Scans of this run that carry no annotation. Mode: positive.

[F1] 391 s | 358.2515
60-100%	130.0470 148.0571
25-60%	84.0439 102.0538
5-25%	163.0725 105.0319 95.0846
0-5%	149.0579 121.0997 311.1802

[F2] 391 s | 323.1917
60-100%	156.9860 136.9975
25-60%	138.9764 98.9832
5-25%	110.9826 155.0074 213.0470 109.0033 223.0678 195.0754

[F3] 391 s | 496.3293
60-100%	184.0693
5-25%	104.1052 496.3275 185.0733 124.9971
0-5%	86.0954 313.2656

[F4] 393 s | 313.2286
60-100%	149.0566
25-60%	105.0317
5-25%	313.2280 150.0596

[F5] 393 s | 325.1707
60-100%	156.9862 138.9757
25-60%	136.9967 98.9823 110.9813
5-25%	105.0318 215.0198 213.0494 197.0099 155.0068 149.0565 133.0986 223.0737 109.0035

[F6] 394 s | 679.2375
60-100%	337.0972
25-60%	365.1278
5-25%	338.1011 366.1307

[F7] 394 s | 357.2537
60-100%	357.2537 163.0718 105.0320
0-5%	164.0749 106.0350

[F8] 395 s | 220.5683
60-100%	215.0178 105.0314 197.0081
25-60%	178.9980
5-25%	150.9811 160.9872 168.9914 95.0484 216.0193 180.0002 77.0374 78.0417
0-5%	198.0140 106.0352

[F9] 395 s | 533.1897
60-100%	105.0315 503.1271 362.1198 163.0714
25-60%	504.1306
5-25%	215.0182 521.1354 399.1022 363.1229 106.0348 164.0751 197.0076 505.1329 359.0728

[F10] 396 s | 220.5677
60-100%	215.0179 197.0073 105.0314
25-60%	178.9962
5-25%	160.9854 150.9812 95.0472 77.0378 168.9888 216.0213 198.0106 184.0003 217.0132
0-5%	106.0336

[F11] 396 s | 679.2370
60-100%	337.0971 365.1282
5-25%	338.0999 366.1312

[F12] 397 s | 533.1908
60-100%	105.0313 503.1269 362.1206 163.0716
25-60%	504.1313
5-25%	521.1358 215.0179 399.1023 106.0359 363.1248 164.0743 197.0068 359.0738
0-5%	505.1282

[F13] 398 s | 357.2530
60-100%	105.0318 163.0719
25-60%	357.2523
5-25%	106.0338
0-5%	95.0483 164.0772

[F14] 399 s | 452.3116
60-100%	155.0668
25-60%	163.1291 145.1197 157.0825
5-25%	317.1882 89.0584 173.0770 217.1019 255.1534 111.0414 107.0689 156.0703 261.1268 101.0964

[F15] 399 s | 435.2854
60-100%	155.0670
5-25%	163.1292 89.0587 173.0766 157.0820 111.0407 217.1017 317.1870 145.1191 156.0695 107.0687
0-5%	101.0935 127.0724

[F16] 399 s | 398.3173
60-100%	398.3171 85.0271
5-25%	144.0981 339.2451 149.1315 237.2173 149.0560 109.0980 105.0319 135.1144
0-5%	329.1928 379.3072 123.1133

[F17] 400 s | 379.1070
60-100%	163.0718
25-60%	105.0314
5-25%	164.0768

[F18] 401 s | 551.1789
60-100%	149.0563
5-25%	105.0315 150.0595 193.0815

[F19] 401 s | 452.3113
60-100%	155.0660
25-60%	163.1285 157.0819 145.1184 317.1896
5-25%	217.1004 107.0679 173.0758 89.0596 156.0704 261.1268 111.0407 149.0560 105.0319

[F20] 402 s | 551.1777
60-100%	149.0560
5-25%	105.0311 150.0593 193.0808

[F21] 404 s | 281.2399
60-100%	95.0842 109.0988 133.0979 81.0688
25-60%	147.1131 83.0845 97.0992 119.0831 105.0677 107.0827 93.0679 121.0982 161.1287 123.1136

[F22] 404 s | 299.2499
60-100%	95.0837 133.0979 109.0988 147.1130 83.0842
25-60%	81.0690 97.0996 119.0824 107.0831 161.1282 135.1134 105.0677 121.0985 93.0683

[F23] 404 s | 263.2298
60-100%	95.0839 109.0992 133.0979
25-60%	81.0694 119.0826 147.1134 245.2194 105.0676 107.0828 91.0526 263.2303 121.0979 93.0690 135.1125

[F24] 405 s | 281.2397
60-100%	95.0836 109.0984 81.0692 133.0982
25-60%	147.1128 119.0822 83.0842 107.0830 105.0670 121.0982 97.0988 93.0682 161.1281 135.1128

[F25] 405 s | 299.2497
60-100%	95.0833 133.0975 147.1125 81.0689 109.0984
25-60%	119.0823 83.0844 97.0993 107.0827 161.1278 105.0668 121.0982 93.0681 175.1431

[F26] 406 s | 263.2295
60-100%	95.0833 81.0689 109.0985
25-60%	133.0980 93.0688 121.0975 107.0835 119.0827 161.1289 245.2184 147.1118 91.0519 105.0679 263.2291

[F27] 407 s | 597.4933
60-100%	263.2296 245.2195
25-60%	281.2396 97.0991
5-25%	111.1138 264.2331 179.1382 165.1230 83.0844 161.1278 175.1430 125.1292 149.1285 193.1530

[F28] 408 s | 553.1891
60-100%	553.1892
5-25%	333.0848 431.1556 149.0555
0-5%	432.1598 334.0895 105.0317 163.0708 233.0703 150.0577 106.0475 193.0813

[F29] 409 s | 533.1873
60-100%	163.0708 503.1247 105.0309 362.1181
25-60%	399.1004 521.1338 301.1006 504.1277
5-25%	215.0160 381.0901 164.0744 400.1046 522.1379 149.0555

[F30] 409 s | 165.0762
60-100%	105.0327
25-60%	95.0472
5-25%	77.0378 106.0355

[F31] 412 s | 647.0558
60-100%	133.0823 89.0579
25-60%	177.1067 247.1986 121.0617 291.2241 124.0776
5-25%	165.0851 407.1951 451.2187 144.0728 102.0656 495.2427 166.0854

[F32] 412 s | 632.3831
60-100%	133.0823 89.0583
25-60%	177.1072 247.1992 121.0618 355.2061 337.1959
5-25%	124.0776 451.2193 291.2240 102.0655 407.1945 144.0732 495.2437

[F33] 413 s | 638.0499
60-100%	133.0820 89.0583 355.2072 337.1946
25-60%	247.1978 177.1072 163.0710 121.0616 407.1928 451.2184 291.2244 144.0733 166.0859 124.0767

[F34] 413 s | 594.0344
60-100%	133.0845 89.0594
25-60%	247.2014 177.1098 121.0632 451.2238 407.1982 144.0747
5-25%	291.2284 124.0800 495.2515 166.0887 165.0886 147.0784

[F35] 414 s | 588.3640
60-100%	133.0842 89.0594
25-60%	121.0634 177.1095 247.2025 451.2250 124.0796
5-25%	102.0670 495.2495 291.2274 165.0894 407.1990 144.0746 147.0782

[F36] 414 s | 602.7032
60-100%	133.0844 89.0595
25-60%	247.2019 177.1100 121.0635 124.0791 291.2280 451.2237 102.0673
5-25%	407.1981 165.0887 147.0776 495.2503 144.0760

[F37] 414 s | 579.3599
60-100%	133.0845 89.0596
25-60%	247.2020 121.0634 177.1102 407.1999
5-25%	291.2273 124.0794 451.2248 102.0669 166.0882 147.0777 165.0896 495.2506

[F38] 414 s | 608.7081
60-100%	133.0844 605.4167 89.0591
25-60%	247.2027 121.0636 177.1096 606.4211 144.0750 291.2294 407.1991 451.2247 147.0788 495.2500 102.0669

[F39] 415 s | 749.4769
60-100%	133.0868
25-60%	89.0612 247.2068 177.1133 291.2337 746.4449 746.9489
5-25%	121.0655 747.4523 124.0817 165.0922 102.0689 155.1002 144.0777

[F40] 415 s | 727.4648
60-100%	133.0870
25-60%	247.2069 177.1131 89.0610 724.4324 291.2331 724.9355 121.0655
5-25%	124.0819 725.4395 102.0688 165.0918 155.1003 147.0812

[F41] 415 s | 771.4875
60-100%	133.0866
25-60%	768.9638 768.4574 247.2068 177.1133 89.0612 291.2331 769.4677
5-25%	121.0657 144.0780 124.0818 166.0920 165.0917 147.0814

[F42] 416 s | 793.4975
60-100%	133.0868 790.9785
25-60%	790.4727 247.2070 177.1129 89.0611 291.2337 791.4834
5-25%	144.0786 166.0914 121.0657 124.0818 165.0921 451.2328

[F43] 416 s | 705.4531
60-100%	133.0867
25-60%	247.2067 702.4190 89.0611 291.2333 177.1129 702.9204 121.0655 365.1384
5-25%	124.0817 102.0688 703.4244 165.0915 155.1003

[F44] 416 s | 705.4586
60-100%	133.0879
25-60%	702.4256 247.2088 89.0619 177.1145 702.9278 291.2357 121.0667
5-25%	124.0830 703.4287 165.0932 102.0697 147.0829 365.1408

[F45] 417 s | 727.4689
60-100%	133.0878 724.4391 247.2089
25-60%	724.9412 177.1145 89.0619 291.2358 725.4432 121.0665
5-25%	124.0827 165.0931 102.0699 155.1019 144.0789

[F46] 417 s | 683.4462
60-100%	133.0880 680.4112
25-60%	247.2090 89.0619 680.9144 177.1147 291.2354 121.0666 681.4150
5-25%	124.0830 165.0933 102.0700 147.0829 146.0967

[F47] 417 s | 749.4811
60-100%	133.0879 746.4520
25-60%	247.2092 746.9550 89.0618 177.1147 291.2355 747.4575 121.0665
5-25%	124.0828 165.0936 102.0698 144.0790 166.0937

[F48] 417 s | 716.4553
60-100%	133.0877 247.2087
25-60%	89.0618 291.2360 177.1147 451.2372 144.0794 407.2096
5-25%	495.2638 166.0937 121.0665 165.0930 221.1421 147.0823

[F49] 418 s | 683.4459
60-100%	133.0885 680.4150 680.9177 89.0623
25-60%	247.2106 177.1155 291.2375 121.0673 681.4189
5-25%	124.0833 165.0942 102.0703 147.0834 144.0805

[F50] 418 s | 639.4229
60-100%	133.0885 636.3887 636.8904
25-60%	247.2105 89.0626 121.0674 177.1155 291.2376 637.3912 124.0831
5-25%	102.0703 165.0941 147.0834 155.1027

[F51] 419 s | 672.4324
60-100%	133.0887 247.2106
25-60%	89.0624 177.1156 291.2380 451.2399 407.2126 144.0805 495.2676 121.0674
5-25%	166.0938 147.0831 165.0942 221.1422

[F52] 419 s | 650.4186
60-100%	133.0889 247.2104 89.0622
25-60%	291.2379 177.1153 451.2401 407.2123 121.0673 495.2654 144.0800 147.0836
5-25%	166.0945 165.0947 363.1846

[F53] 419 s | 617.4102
60-100%	614.3739 133.0886 614.8755
25-60%	247.2104 89.0623 121.0671 177.1157 615.3770 540.0168 291.2370 165.0940
5-25%	102.0703 124.0836 147.0833

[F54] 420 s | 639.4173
60-100%	636.3893 133.0887 636.8912
25-60%	247.2110 89.0624 121.0678 177.1161 637.3929 291.2380
5-25%	124.0837 165.0947 147.0837 102.0706 144.0808

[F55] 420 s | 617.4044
60-100%	614.3757 133.0889 614.8768
25-60%	247.2109 89.0625 121.0675 177.1163 540.0179 615.3790 291.2381
5-25%	165.0941 102.0706 124.0835 147.0836

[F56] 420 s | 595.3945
60-100%	592.3618 133.0891 592.8632
25-60%	89.0627 247.2104 121.0676 593.3644 177.1154
5-25%	291.2377 124.0837 102.0704 165.0948 147.0832 407.2136

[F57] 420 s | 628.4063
60-100%	133.0887 247.2105 89.0626
25-60%	177.1158 291.2378 451.2393 407.2136 121.0672 144.0802 495.2675
5-25%	147.0832 165.0941 363.1868 149.0987

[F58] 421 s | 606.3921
60-100%	133.0885 247.2106 89.0623
25-60%	291.2381 177.1160 451.2396 407.2132 121.0675 495.2694 147.0832 144.0807
5-25%	165.0943 166.0938 149.0999

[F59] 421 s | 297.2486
60-100%	169.1259
25-60%	95.0886
5-25%	81.0729 155.1467 109.1040 135.1199 93.0732 279.2399 170.1302 107.0884 79.0571 137.1352 127.1139 119.0872

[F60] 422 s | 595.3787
60-100%	595.3709
5-25%	592.3614 133.0887 592.8631 247.2107 89.0628 121.0678 593.3655 177.1161
0-5%	291.2376 165.0947 147.0834 313.1620 124.0841

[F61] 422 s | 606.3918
60-100%	133.0886 247.2111 89.0627
25-60%	291.2383 451.2413 177.1156 121.0676 407.2132 495.2674
5-25%	147.0841 144.0808 363.1869 149.0994 165.0926

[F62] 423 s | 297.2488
60-100%	169.1258 183.1419 95.0882
25-60%	109.1037 81.0725 169.1626 155.1458
5-25%	121.1041 139.1150 251.2414 135.1198 107.0888 93.0725 67.0572

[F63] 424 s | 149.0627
60-100%	105.0379
25-60%	77.0417
5-25%	95.0508 149.0639 106.0423 96.0554

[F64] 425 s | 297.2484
60-100%	183.1417
25-60%	169.1626 95.0879
5-25%	109.1037 251.2422 81.0728 184.1455 169.1258 153.1306 93.0726 135.1190 107.0885 121.1031 79.0573

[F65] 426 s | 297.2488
60-100%	153.1310 183.1421
25-60%	135.1194 95.0883 93.0725 81.0728 107.0882 109.1037 121.1035 83.0882 169.1621 251.2421
5-25%	79.0575 97.0682

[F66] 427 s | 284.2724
60-100%	135.1204 95.0886
25-60%	121.1032 107.0877 149.1359 97.1039 93.0716 81.0735 79.0579 97.0680 83.0882 109.1041 163.1520 69.0732

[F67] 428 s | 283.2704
60-100%	135.1208 121.1042 97.1039 107.0891 149.1364 83.0888
25-60%	95.0888 93.0732 97.0676 109.1046 163.1524 81.0735 125.0991 153.1310

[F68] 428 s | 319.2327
60-100%	319.2310
25-60%	150.0671 149.0633
5-25%	91.0575 149.0997 151.0697 143.0899 119.0891 105.0378 177.0960 106.0400 161.1003 93.0713 131.0875

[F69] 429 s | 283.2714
60-100%	135.1210 121.1051 107.0892 83.0892 95.0889 149.1371 93.0735
25-60%	97.1047 97.0684 81.0738 109.1048 69.0740 163.1529 139.1161

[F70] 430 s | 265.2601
60-100%	95.0886 135.1206 121.1049 107.0891 93.0735 81.0732 109.1047
25-60%	265.2607 149.1368 83.0889 97.1049 79.0584 247.2489 97.0683

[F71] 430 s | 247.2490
60-100%	121.1046 93.0735 135.1206 107.0889 149.1369
25-60%	95.0891 79.0582 81.0734 247.2496 163.1528 109.1044
5-25%	91.0570 177.1693 105.0469

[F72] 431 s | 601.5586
60-100%	283.2715 265.2603
25-60%	247.2491
5-25%	284.2750 266.2637 153.1318 139.1158 149.1369 167.1478 163.1529 181.1638 135.1207 248.2524 195.1799

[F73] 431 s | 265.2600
60-100%	95.0891 135.1210 121.1048 93.0733 81.0735 107.0893 109.1045
25-60%	149.1369 83.0891 265.2604 97.1044 247.2492 97.0689 79.0578

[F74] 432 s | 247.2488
60-100%	93.0731 107.0891 135.1208 121.1046
25-60%	95.0880 149.1370 79.0581 81.0740 247.2483 163.1525 109.1059
5-25%	91.0584 177.1690 191.1839

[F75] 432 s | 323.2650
60-100%	135.1210 247.2483 107.0888 121.1052 149.1366
25-60%	95.0884 265.2609 153.1325 163.1528 109.1043 83.0890 125.1002 93.0728 139.1166

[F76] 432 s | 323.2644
60-100%	135.1203 107.0891 149.1369 247.2487 121.1049
25-60%	163.1530 83.0888 97.1049 95.0890 81.0732 265.2618 125.0987 109.1042 93.0734

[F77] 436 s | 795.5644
60-100%	795.5643
0-5%	793.4994 793.9953 792.4835 133.0891 792.9880 493.2534 792.6245 89.0623

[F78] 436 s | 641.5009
60-100%	357.2403
25-60%	339.2288 375.2498 133.0887 639.4193 639.5023
5-25%	89.0629 177.1155 358.2440 376.2566 163.0789 340.2323 321.2194 149.0630

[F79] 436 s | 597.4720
60-100%	283.2699 265.2586
25-60%	247.2474 595.3932 133.0894
5-25%	381.1031 233.0830 89.0626 149.0637 139.1151 163.0795 149.1357 479.1786 153.1315

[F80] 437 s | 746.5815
60-100%	133.0890 746.5811
25-60%	177.1159 89.0627 729.5524
5-25%	221.1435 730.5577 85.1041 315.2977 271.2698 127.1521 117.0939 113.1347 134.0936

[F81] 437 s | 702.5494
60-100%	133.0887
25-60%	89.0624 177.1158 702.5488
5-25%	685.5239 365.1439 221.1422 686.5254 85.1042 113.1346 315.2942 183.2146 503.3121 127.1505

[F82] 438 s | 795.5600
60-100%	795.5607
0-5%	133.0884 793.4834 793.9949

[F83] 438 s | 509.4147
60-100%	507.3373 133.0886
25-60%	89.0622
5-25%	177.1151 85.1042 289.1667 327.2075 149.0656 105.0338 340.2221
0-5%	97.1044 134.0934 283.1808 71.0892

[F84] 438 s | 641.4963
60-100%	133.0887 357.2385
25-60%	89.0620 339.2273 177.1150 375.2493 639.4109
5-25%	639.4984 639.8990 85.1036 358.2426 221.1417 163.0778 376.2505

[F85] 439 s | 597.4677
60-100%	133.0882 89.0622
25-60%	283.2681 177.1148 265.2570 595.3850
5-25%	247.2462 85.1039 299.2634 167.1445 149.1351 117.0920 221.1413 111.1194

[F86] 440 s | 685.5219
60-100%	133.0882
25-60%	89.0624 177.1148 683.4315
5-25%	682.4148 683.9185 221.1423 183.2140 85.1042 134.0926 355.2893 175.0969 131.0714 127.1504

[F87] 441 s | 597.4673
60-100%	299.2631
25-60%	133.0880 89.0620
5-25%	177.1153 283.2685 300.2676 141.1294 265.2573 253.2563 281.2518 263.2404 595.3796 247.2474 85.1041

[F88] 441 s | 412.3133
60-100%	130.0525 148.0630
25-60%	84.0469 102.0570
5-25%	95.0868 135.1189 149.0639 121.1032 109.1027
0-5%	131.0550 149.1358 265.2578

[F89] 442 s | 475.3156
60-100%	473.3529
5-25%	475.3157 472.3048
0-5%	472.8090

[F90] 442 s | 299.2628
60-100%	141.1298 81.0725 95.0886 123.1195
25-60%	109.1038 107.0873 133.1036 71.0881 79.0569
5-25%	97.1031 253.2566 119.0871 83.0885 147.1207

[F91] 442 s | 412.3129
60-100%	148.0632 130.0519
25-60%	84.0468 102.0567
5-25%	121.1029 95.0887 151.0766 89.0625 135.1193 231.0888
0-5%	247.2467 355.2163 81.0716 131.0541

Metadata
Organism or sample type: Homo sapiens
Instrument: maXis
Preparation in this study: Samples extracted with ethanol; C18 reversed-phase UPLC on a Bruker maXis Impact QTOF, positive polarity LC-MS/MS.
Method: C18 RP-UPLC maXis Impact positive mode
Material: feces
Clinical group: healthy late preterm infant
